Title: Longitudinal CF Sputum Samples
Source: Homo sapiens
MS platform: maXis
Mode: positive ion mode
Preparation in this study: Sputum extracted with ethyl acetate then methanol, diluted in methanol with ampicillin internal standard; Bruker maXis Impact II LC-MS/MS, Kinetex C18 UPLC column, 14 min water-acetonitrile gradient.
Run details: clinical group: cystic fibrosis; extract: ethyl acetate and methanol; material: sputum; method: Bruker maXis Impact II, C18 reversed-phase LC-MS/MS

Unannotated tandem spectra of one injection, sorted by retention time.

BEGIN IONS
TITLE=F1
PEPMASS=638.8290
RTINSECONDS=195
158.0951 30
182.0815 27
215.1393 62
243.1313 29
357.2169 26
365.1753 37
382.2060 77
383.1967 28
400.2161 37
414.2353 100
415.2422 27
464.2465 44
481.2726 31
493.2099 28
517.7603 60
608.3197 35
636.3843 33
637.3171 44
END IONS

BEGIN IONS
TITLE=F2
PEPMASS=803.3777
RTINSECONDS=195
185.0936 22
298.1767 19
311.1383 21
415.2547 83
424.2148 32
442.2286 24
472.2708 39
555.2002 48
559.3078 35
573.2118 38
640.2869 21
650.2727 29
658.3021 22
668.2855 100
669.2883 42
686.3010 60
687.2968 18
803.3777 92
END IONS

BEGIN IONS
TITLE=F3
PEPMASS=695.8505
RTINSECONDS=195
215.1403 20
226.0805 10
244.0925 30
357.1762 48
414.1745 9
514.2657 17
567.2732 11
574.3027 14
613.3315 31
667.3403 11
674.3461 27
674.8448 14
684.3688 11
685.3638 8
687.3351 12
687.8376 19
693.3450 12
695.8500 100
END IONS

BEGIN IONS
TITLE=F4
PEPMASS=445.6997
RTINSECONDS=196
86.1008 25
110.0736 32
120.0824 100
132.0835 32
132.1037 32
136.0765 57
159.0935 100
165.0553 35
170.0632 25
182.0811 62
201.1241 27
202.0831 26
215.1380 30
229.1550 38
269.1614 41
275.1245 29
324.1446 55
404.1657 25
END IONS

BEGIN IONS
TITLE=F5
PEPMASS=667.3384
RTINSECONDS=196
84.0853 7
129.1053 12
187.1470 8
201.1258 5
209.1403 5
230.1141 100
231.1186 13
233.0891 7
234.0999 5
244.1652 5
297.1543 47
298.1570 11
325.1518 28
343.1982 11
379.1390 6
410.2333 8
443.2387 5
545.5333 6
END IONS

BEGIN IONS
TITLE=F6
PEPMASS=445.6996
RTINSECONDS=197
86.1007 31
110.0736 29
120.0830 100
129.1040 15
132.0817 21
136.0770 48
159.0938 71
165.0563 21
170.0631 28
173.1296 14
182.0827 31
201.1236 16
239.1157 19
258.0983 24
269.1592 21
275.1230 29
324.1453 40
416.1793 23
END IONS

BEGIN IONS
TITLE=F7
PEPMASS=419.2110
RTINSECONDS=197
86.1001 35
114.0573 29
120.0839 100
129.1056 47
136.0771 27
143.1202 77
155.0847 47
166.0888 53
171.1146 53
187.1471 51
199.1815 45
215.1396 53
218.1483 28
249.1284 26
284.1229 80
300.1556 39
307.6780 25
397.2068 49
END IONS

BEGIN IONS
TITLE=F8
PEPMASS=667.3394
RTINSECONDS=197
120.0848 7
136.0783 8
143.1233 8
185.1243 7
186.1216 7
213.0876 7
225.1053 9
227.1017 13
230.1146 100
231.1158 11
258.1038 7
263.1398 8
286.1678 10
297.1558 24
325.1512 36
476.2278 7
664.3281 9
665.3580 10
END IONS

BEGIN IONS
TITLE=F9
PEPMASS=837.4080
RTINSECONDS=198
277.1183 10
301.1113 13
386.2020 13
441.1773 14
458.2044 14
498.2109 20
515.2386 23
517.2523 12
580.2665 13
606.2507 13
638.2811 10
655.2988 10
672.3307 15
776.3726 12
794.3929 37
820.3794 26
821.3824 14
837.4048 100
END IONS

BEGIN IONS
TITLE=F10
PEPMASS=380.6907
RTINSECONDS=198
86.0983 27
120.0844 22
129.0675 19
129.1021 43
130.0633 20
132.1056 20
136.0772 35
142.0866 17
156.1052 15
160.0402 15
187.1075 35
187.1427 15
201.1244 100
226.1556 26
229.1168 19
241.1286 17
254.1544 14
357.2297 15
END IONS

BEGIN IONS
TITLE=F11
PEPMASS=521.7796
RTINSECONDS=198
120.0837 52
136.0779 70
143.1199 19
157.1344 32
185.1290 27
203.1030 100
213.1636 23
229.1174 20
229.1509 23
279.1333 38
293.1105 29
350.1689 30
356.1803 18
398.7183 21
399.2237 22
440.2473 26
462.2566 24
521.7828 40
END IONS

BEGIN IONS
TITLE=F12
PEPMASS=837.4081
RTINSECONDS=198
215.1398 8
301.1114 18
306.1428 18
323.1729 10
424.1642 8
515.2468 21
516.2537 7
623.2720 12
629.3179 14
637.2866 8
655.3210 9
672.3371 13
794.3947 23
795.4022 14
820.3909 14
821.3936 10
835.4070 7
837.4087 100
END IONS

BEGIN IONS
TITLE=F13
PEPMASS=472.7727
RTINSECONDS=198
129.1044 25
132.1038 17
137.0809 10
141.0995 10
187.1111 12
189.0848 10
201.1239 20
203.0670 10
215.1385 22
229.1239 28
229.1533 100
230.1597 10
231.1706 18
243.1315 20
244.1365 14
342.1747 13
357.6901 11
393.2425 10
END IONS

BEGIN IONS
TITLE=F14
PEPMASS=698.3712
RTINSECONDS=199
127.0895 20
155.0813 100
169.0951 16
215.1390 41
216.0964 21
228.1680 16
244.0904 24
252.1358 39
271.1733 14
323.2014 27
351.2034 20
357.1725 25
438.2310 24
458.2231 15
544.3022 17
567.2799 27
641.3484 21
698.3681 81
END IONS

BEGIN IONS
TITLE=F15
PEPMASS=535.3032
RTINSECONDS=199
120.0825 28
129.1045 100
136.0777 44
159.0950 30
169.0748 29
171.1158 27
183.1508 30
191.0836 30
201.1237 41
213.0875 27
215.1403 28
229.1533 29
243.1363 40
273.1333 68
274.1400 28
292.1615 46
300.1716 28
535.3060 72
END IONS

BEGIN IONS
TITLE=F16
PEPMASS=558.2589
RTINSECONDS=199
101.0725 21
199.0892 24
201.1241 62
215.1379 24
227.0862 30
229.1192 41
229.1582 15
230.1151 19
242.1519 17
246.1414 19
298.1439 16
314.1678 17
356.1263 30
357.1733 55
427.1635 48
470.2676 27
514.2910 27
558.2556 100
END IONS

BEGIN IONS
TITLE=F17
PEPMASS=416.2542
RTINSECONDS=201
86.1002 46
120.0821 72
129.1038 43
143.1199 100
150.0601 37
155.0875 25
156.0800 42
171.1149 39
187.1448 61
200.1395 41
201.1234 42
228.1327 30
229.1177 33
249.1264 56
284.1172 26
285.1554 26
355.2799 45
383.2725 50
END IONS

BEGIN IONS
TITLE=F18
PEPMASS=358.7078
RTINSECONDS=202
84.0859 11
86.0994 27
120.0842 27
129.1048 20
132.1029 14
136.0779 17
141.1035 13
173.1306 23
183.1128 25
185.1012 13
197.1328 15
200.1388 12
201.1227 100
202.1263 13
212.0933 13
215.1401 16
237.1364 12
254.1549 20
END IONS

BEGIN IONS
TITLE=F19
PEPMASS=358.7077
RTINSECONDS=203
86.1006 22
102.0581 12
129.1030 9
132.1041 13
141.1037 30
143.1213 12
155.0832 9
157.1066 11
173.1276 9
183.1120 22
184.1049 9
185.1009 13
201.1244 100
212.1091 10
215.1367 11
229.1169 11
237.1390 15
254.1596 17
END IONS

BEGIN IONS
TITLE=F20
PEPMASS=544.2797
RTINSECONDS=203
120.0824 24
145.0983 17
173.0929 45
186.0892 15
188.0713 37
201.1260 17
215.1377 27
229.1530 26
231.0959 18
245.1813 15
249.1216 15
283.1412 15
301.1154 28
302.1359 100
303.1273 17
318.1766 16
415.2188 25
544.2781 16
END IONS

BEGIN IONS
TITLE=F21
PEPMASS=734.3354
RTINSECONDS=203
129.1048 8
187.1128 6
199.0749 10
302.1556 6
361.2086 7
372.1893 6
415.2517 8
467.6916 7
471.2208 6
524.2568 7
545.5261 8
698.2802 14
703.3349 8
730.3965 9
731.3851 19
731.8374 7
732.3649 22
734.3353 100
END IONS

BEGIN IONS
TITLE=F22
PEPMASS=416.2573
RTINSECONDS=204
86.1000 37
110.0746 29
129.1053 52
143.1207 30
155.0839 24
156.0787 90
200.1390 33
201.1238 45
225.1701 39
242.1967 42
256.1242 19
270.1926 53
284.1219 39
284.1698 20
355.2793 80
376.2059 24
383.2764 100
384.2734 26
END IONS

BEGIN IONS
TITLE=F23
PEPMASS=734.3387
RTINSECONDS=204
129.1039 10
229.1511 5
233.1355 3
240.1346 3
244.1302 4
371.2278 4
417.2162 3
418.2363 4
423.2268 3
451.2232 3
550.3246 3
565.7959 4
600.2957 3
702.3146 3
702.8398 3
731.3917 7
732.3504 8
734.3353 100
END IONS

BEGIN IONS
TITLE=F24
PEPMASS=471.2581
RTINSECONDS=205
110.0747 21
120.0839 27
129.1055 40
136.0770 100
147.0460 19
155.0800 19
156.0793 17
159.0904 21
173.1299 21
201.1240 43
215.1400 37
228.1365 21
229.1179 36
229.1552 77
230.0766 18
240.1319 20
246.1438 32
389.7283 27
END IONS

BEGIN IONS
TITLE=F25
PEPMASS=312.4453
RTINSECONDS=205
86.0999 20
110.0739 73
112.0887 29
129.1046 67
155.0845 43
156.0785 100
157.1102 49
159.0791 15
183.1491 41
187.0716 35
200.1387 18
225.1707 42
231.1239 22
242.1978 81
269.2090 18
270.1911 65
284.1236 17
300.1538 20
END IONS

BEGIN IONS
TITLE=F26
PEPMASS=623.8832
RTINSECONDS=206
129.1040 6
156.0780 25
187.1083 6
214.1609 5
230.1159 6
235.1070 6
263.1414 6
285.1724 5
330.2013 6
358.1689 8
364.1443 6
373.2031 8
387.7664 6
554.7838 6
621.3066 7
622.0269 90
622.3122 12
623.8797 100
END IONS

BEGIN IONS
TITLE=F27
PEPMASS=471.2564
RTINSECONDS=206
120.0853 22
129.1038 31
130.0754 21
136.0783 100
159.0949 32
170.0586 20
200.1405 24
201.1246 49
211.1390 19
215.1398 44
229.1217 30
229.1554 60
230.0762 21
243.1346 19
246.1421 27
331.1840 22
389.7272 72
451.2272 20
END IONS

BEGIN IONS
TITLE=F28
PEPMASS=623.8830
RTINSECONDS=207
156.0775 20
171.1455 6
201.1238 5
213.0853 5
215.1025 7
231.1044 6
263.0772 6
279.1330 9
358.1650 8
377.1857 5
496.3607 7
505.2487 5
599.8395 5
621.2649 8
621.3328 13
622.0275 100
622.2975 7
623.8826 72
END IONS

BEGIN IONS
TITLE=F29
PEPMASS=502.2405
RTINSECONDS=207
120.0839 29
129.1037 23
136.0782 100
165.0545 29
201.1217 30
211.1442 23
215.1370 22
229.1206 29
229.1513 33
243.1326 22
245.1868 42
259.0918 27
263.1364 21
272.1820 22
275.1270 23
300.1574 34
354.1636 26
502.2386 44
END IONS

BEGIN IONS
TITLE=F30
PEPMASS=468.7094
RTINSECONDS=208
86.1014 21
120.0842 20
124.0877 21
129.1053 43
132.0822 19
136.0771 100
137.0803 15
159.0939 58
170.0638 23
190.0677 14
235.1132 14
240.1351 22
246.1344 18
317.1855 30
389.7253 50
439.2687 20
451.2239 15
460.1956 23
END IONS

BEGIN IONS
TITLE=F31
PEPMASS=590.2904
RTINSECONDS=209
86.0993 17
120.0831 29
136.0780 98
165.0562 20
173.1310 20
182.0821 100
193.1000 26
201.1263 27
217.0796 32
239.1045 78
240.1052 19
263.1390 27
293.1151 29
326.1159 17
350.1370 32
421.2171 40
439.2282 39
440.2199 25
END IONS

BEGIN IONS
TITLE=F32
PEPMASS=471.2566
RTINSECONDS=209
118.0877 20
120.0824 20
129.1040 36
130.0671 23
132.0833 34
136.0781 100
159.0931 82
170.0616 30
201.1248 41
209.1024 21
215.1394 60
229.1194 24
229.1554 42
246.1335 28
281.1226 20
317.1880 24
389.7229 64
451.2299 21
END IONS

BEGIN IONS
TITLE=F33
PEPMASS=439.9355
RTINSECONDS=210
86.1000 17
110.0731 32
112.0897 15
120.0843 19
129.1040 23
182.0796 12
183.1526 11
199.1819 13
215.1377 100
216.1444 18
227.1075 22
229.1573 17
231.1215 16
270.1913 12
284.1225 14
355.2169 11
355.2826 33
383.2702 45
END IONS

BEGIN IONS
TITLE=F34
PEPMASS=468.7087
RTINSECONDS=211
84.0852 10
104.0558 13
129.1046 52
130.0671 24
132.0845 24
136.0771 13
159.0932 100
160.0945 11
170.0608 67
190.0701 30
240.1341 28
257.0923 11
260.1963 33
285.0852 22
382.1042 12
400.1135 12
460.1939 37
460.6970 16
END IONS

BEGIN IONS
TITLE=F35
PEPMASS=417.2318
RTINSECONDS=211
84.0823 13
86.1009 20
110.0747 40
129.1040 20
132.1031 23
136.0797 23
141.1063 10
143.1187 19
156.1009 18
183.1134 10
184.0943 11
187.0822 9
201.1229 100
202.1303 10
209.1044 8
243.1429 8
371.1846 8
402.2059 8
END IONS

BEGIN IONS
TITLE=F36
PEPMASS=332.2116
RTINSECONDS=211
86.1005 21
110.0752 37
120.0803 17
129.1073 30
149.0650 32
158.1107 15
166.0636 13
188.0708 15
207.1237 22
209.1063 27
227.1156 20
231.1221 27
235.1187 100
236.1194 18
242.1982 33
300.1583 21
306.1555 28
330.1869 16
END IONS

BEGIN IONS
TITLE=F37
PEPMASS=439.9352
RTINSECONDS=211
110.0742 16
129.1032 27
136.0766 20
166.0930 11
173.1280 24
183.1502 23
197.1226 11
200.1407 13
201.1226 20
211.1424 16
215.1397 100
227.1131 34
229.1558 17
231.1173 19
269.2067 11
355.2800 14
383.2828 17
439.9402 14
END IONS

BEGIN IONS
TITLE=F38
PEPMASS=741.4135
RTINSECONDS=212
229.1233 8
229.1531 15
272.1251 11
326.1675 12
344.1823 9
396.1808 10
398.1692 30
399.2282 10
400.2194 8
465.1977 10
494.2389 8
511.2615 15
582.3221 13
593.3033 10
610.3157 23
628.3294 14
738.4106 10
741.4111 100
END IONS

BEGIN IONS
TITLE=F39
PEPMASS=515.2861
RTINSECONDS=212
86.1007 12
120.0826 18
132.1053 31
173.0944 14
187.1070 16
188.0706 16
201.1243 15
205.0943 21
215.1125 16
215.1401 13
229.1186 14
229.1556 20
247.1278 100
263.1377 15
286.1423 15
329.1516 23
385.2117 17
498.2962 22
END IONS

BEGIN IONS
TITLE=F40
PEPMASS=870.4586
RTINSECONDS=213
229.1557 7
270.1093 8
287.1361 11
398.1643 35
497.2322 22
511.2492 8
622.2817 15
623.2760 9
626.2670 10
628.3262 100
629.3298 32
630.3349 10
640.2922 14
641.3020 9
723.3521 8
739.3598 36
740.3681 9
870.4523 54
END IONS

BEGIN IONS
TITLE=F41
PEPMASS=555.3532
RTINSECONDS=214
86.1000 6
129.1097 3
147.1153 12
155.0815 3
201.1210 2
218.1494 11
229.1561 3
256.1306 3
258.1445 6
284.1219 3
297.1566 9
325.1485 7
331.1735 3
397.2045 3
468.3641 3
496.3599 5
553.3220 3
555.3533 100
END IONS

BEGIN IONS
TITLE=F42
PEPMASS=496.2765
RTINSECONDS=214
120.0839 41
129.1060 37
132.1049 31
136.0763 48
145.0648 40
157.1022 44
166.0873 49
173.0563 35
201.1241 100
215.1397 69
217.0862 64
229.1542 54
233.1497 78
279.1692 44
302.0941 67
437.2097 28
490.2730 32
496.2758 48
END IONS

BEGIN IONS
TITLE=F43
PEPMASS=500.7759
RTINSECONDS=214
129.1060 13
159.0921 43
170.0659 13
173.1291 95
174.1329 24
201.1249 41
215.1390 100
229.1557 13
243.1372 18
254.1104 14
272.1601 13
298.1548 21
302.1679 16
315.1923 17
369.1772 13
392.2032 13
428.2064 16
486.2534 45
END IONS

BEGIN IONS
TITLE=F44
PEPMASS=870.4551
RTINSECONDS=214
186.0881 7
270.1033 8
381.1458 10
398.1658 39
497.2340 36
511.2547 13
622.2854 15
623.2740 8
628.3292 100
629.3297 40
630.3384 7
640.2900 25
641.2932 10
721.3399 10
722.3393 12
739.3616 37
740.3639 11
870.4604 73
END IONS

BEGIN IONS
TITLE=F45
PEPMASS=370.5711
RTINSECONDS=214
86.0990 17
129.1053 24
130.0896 14
155.0824 38
157.1108 20
187.0746 22
197.1289 14
218.1523 24
223.1545 13
225.1716 39
235.1205 26
242.1969 59
269.2103 16
270.1911 37
284.1250 87
331.2339 16
355.2818 100
356.2776 21
END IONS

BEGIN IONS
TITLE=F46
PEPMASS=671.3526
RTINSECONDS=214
187.1449 35
199.1075 22
201.1225 20
215.1412 41
217.1561 10
227.1020 100
228.1091 13
229.1205 20
229.1515 15
245.0787 15
251.1221 11
277.1169 11
298.1712 13
326.1707 82
327.1735 16
443.2525 58
444.2518 28
554.2832 10
END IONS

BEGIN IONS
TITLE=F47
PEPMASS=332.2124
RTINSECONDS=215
86.1015 8
110.0750 31
129.1038 4
132.1045 4
136.0907 5
149.0605 6
162.1021 10
166.0622 10
181.1098 13
207.1245 14
209.1025 13
210.1087 4
235.1201 100
236.1222 9
237.0970 4
304.1752 6
306.1536 17
330.1920 9
END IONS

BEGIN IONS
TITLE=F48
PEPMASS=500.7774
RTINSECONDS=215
129.1038 28
132.1018 28
159.0969 24
171.1133 12
173.1298 100
201.1244 30
215.1397 74
227.1157 15
229.1557 18
230.1593 13
272.1187 15
272.1665 12
302.1683 20
315.1817 20
369.2063 12
382.2033 13
400.2175 12
486.2560 34
END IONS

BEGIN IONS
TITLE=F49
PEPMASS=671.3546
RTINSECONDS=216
120.0832 10
129.1034 19
181.0928 12
183.1124 12
199.1080 27
201.1235 17
215.1401 11
217.1519 17
227.1037 100
228.1062 16
229.1157 10
231.0977 9
298.1765 11
316.1881 10
326.1703 52
327.1800 11
443.2467 55
444.2566 20
END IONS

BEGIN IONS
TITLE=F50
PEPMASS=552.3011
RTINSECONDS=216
86.1019 59
120.0839 79
129.1043 54
130.0893 42
147.1160 38
155.0827 44
166.0879 33
201.1248 83
215.1366 38
218.1500 55
225.1727 54
235.1104 34
253.1623 34
258.1465 47
284.1223 53
366.2460 37
468.3647 84
496.3572 100
END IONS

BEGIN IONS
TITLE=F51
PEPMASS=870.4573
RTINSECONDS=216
213.0914 7
270.1091 7
287.1361 9
398.1658 47
399.1686 12
469.2398 6
497.2346 23
622.2834 10
628.3306 100
629.3294 25
630.3391 9
640.2947 19
641.3000 6
721.3510 16
739.3592 26
740.3743 11
852.4457 6
870.4534 66
END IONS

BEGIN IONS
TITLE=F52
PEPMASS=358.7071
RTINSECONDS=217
105.0410 8
113.0743 13
115.0924 11
116.0725 13
120.0845 13
128.1094 10
129.1055 10
155.0828 9
173.1307 100
174.1337 18
185.1035 34
195.1107 22
201.1224 16
212.1394 13
237.1352 35
254.1628 78
259.1522 24
263.1384 23
END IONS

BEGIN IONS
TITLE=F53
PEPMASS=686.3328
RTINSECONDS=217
202.0817 28
229.1553 29
275.1345 25
285.1218 25
303.1317 42
368.1539 36
440.2076 30
458.2229 34
673.9882 24
674.3256 25
679.8555 61
679.9952 44
680.3669 78
680.6518 26
680.8619 49
684.3264 29
684.3723 30
686.3304 100
END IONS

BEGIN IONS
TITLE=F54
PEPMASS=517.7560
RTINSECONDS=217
120.0847 12
159.0954 21
183.1520 29
188.0725 100
201.1234 27
205.0983 69
215.1411 16
235.1151 28
240.1316 13
286.1371 15
288.1381 15
345.1672 14
415.2295 17
483.2214 18
484.2411 13
492.2224 19
499.7711 13
509.2467 21
END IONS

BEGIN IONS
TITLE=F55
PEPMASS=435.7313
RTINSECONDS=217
86.1008 26
120.0818 26
129.1046 37
132.1009 35
136.0818 26
143.1203 40
166.0890 50
185.0963 19
197.1295 43
213.0878 70
215.1394 76
243.1325 20
270.1057 49
287.1328 66
288.1353 23
370.1696 27
380.1517 23
398.1678 100
END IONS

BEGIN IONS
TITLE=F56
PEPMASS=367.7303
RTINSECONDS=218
86.1001 17
110.0743 20
111.0773 5
120.0811 10
157.1348 26
158.1373 5
162.1038 7
166.0621 19
181.1079 9
201.1250 5
207.1247 18
209.1041 22
235.1186 100
236.1238 12
238.0996 4
242.1957 5
304.1743 8
306.1541 16
END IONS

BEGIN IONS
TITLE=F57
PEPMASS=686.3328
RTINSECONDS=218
145.0614 26
229.1587 45
303.1285 38
327.1290 33
345.1444 29
386.1680 32
404.1762 25
440.2175 36
458.2278 30
517.1984 29
535.2200 30
679.8608 41
679.9906 44
680.3411 32
683.3506 31
684.3264 38
684.3919 42
686.3344 100
END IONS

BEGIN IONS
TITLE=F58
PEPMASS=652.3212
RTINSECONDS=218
136.0771 39
202.0831 19
229.1518 23
257.1204 27
263.1445 20
271.1750 33
330.1614 50
386.1650 24
436.2597 20
442.2249 22
444.2394 19
470.2279 25
487.2458 35
609.3254 20
629.3297 28
635.3008 32
649.3097 25
652.3244 100
END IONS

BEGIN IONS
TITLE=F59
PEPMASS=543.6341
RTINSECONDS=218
120.0825 41
129.1039 100
171.1141 30
188.0702 36
201.1269 25
215.1388 42
229.1550 76
231.1141 24
249.1210 32
250.1267 25
263.1376 23
267.1335 62
277.1169 28
298.1392 63
317.1913 25
383.2224 25
385.2426 28
543.6373 77
END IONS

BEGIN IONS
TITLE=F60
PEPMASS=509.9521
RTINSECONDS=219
86.1006 40
120.0831 100
129.1049 39
136.0761 19
173.1292 19
185.0575 17
186.1271 20
201.1228 48
203.1059 17
226.1182 24
229.1187 20
229.1546 35
230.0790 24
231.0626 29
231.0970 56
277.1176 25
279.1700 42
509.9502 29
END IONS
